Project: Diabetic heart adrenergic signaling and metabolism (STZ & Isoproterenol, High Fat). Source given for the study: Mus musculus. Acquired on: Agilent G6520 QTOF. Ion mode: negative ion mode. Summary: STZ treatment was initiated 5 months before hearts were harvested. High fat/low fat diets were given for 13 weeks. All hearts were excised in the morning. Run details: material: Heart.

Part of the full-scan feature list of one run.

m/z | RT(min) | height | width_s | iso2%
289.061 | 4.78 | 2.0e3 | 24 | -
232.925 | 4.93 | 2.9e3 | 197 | -
199.171 | 4.99 | 2.2e3 | 19 | -
289.059 | 5.23 | 2.0e3 | 39 | -
289.062 | 5.71 | 1.9e3 | 40 | -
208.936 | 5.82 | 2.2e3 | 202 | -
258.922 | 6.10 | 2.5e3 | 231 | -
157.124 | 6.32 | 3.7e3 | 29 | -
258.922 | 6.47 | 2.5e3 | 96 | -
285.101 | 6.87 | 2.5e3 | 378 | -
325.032 | 6.90 | 1.8e3 | 20 | -
143.109 | 7.07 | 2.2e3 | 17 | -
289.060 | 7.36 | 2.2e3 | 93 | -
207.070 | 7.41 | 1.2e4 | 461 | -
325.032 | 7.46 | 2.1e3 | 46 | -
176.046 | 7.60 | 3.3e3 | 407 | -
270.208 | 7.63 | 2.1e3 | 13 | -
194.907 | 7.71 | 5.6e3 | 243 | -
289.062 | 7.73 | 2.4e3 | 116 | -
225.114 | 7.83 | 3.4e3 | 9 | -
275.107 | 7.85 | 1.9e3 | 129 | -
175.044 | 7.91 | 2.3e4 | 446 | -
115.078 | 8.04 | 1.9e3 | 9 | -
233.003 | 8.13 | 2.6e3 | 202 | -
264.159 | 8.24 | 2.7e3 | 10 | -
242.178 | 8.26 | 5.6e4 | 9 | 2
233.002 | 8.36 | 2.1e3 | 6 | -
194.907 | 8.49 | 2.0e3 | 12 | -
228.162 | 8.64 | 3.0e3 | 10 | -
571.498 | 8.84 | 2.7e3 | 69 | -
121.031 | 8.86 | 3.6e3 | 13 | -
233.045 | 9.06 | 2.7e3 | 132 | -
214.146 | 9.16 | 2.3e3 | 11 | -
288.889 | 9.26 | 1.9e3 | 72 | -
182.924 | 9.27 | 2.1e3 | 59 | -
246.899 | 9.37 | 7.8e3 | 78 | -
362.817 | 9.37 | 1.9e3 | 75 | -
294.905 | 9.39 | 4.1e3 | 71 | -
122.969 | 9.45 | 1.3e4 | 92 | -
306.855 | 9.45 | 2.5e3 | 82 | -
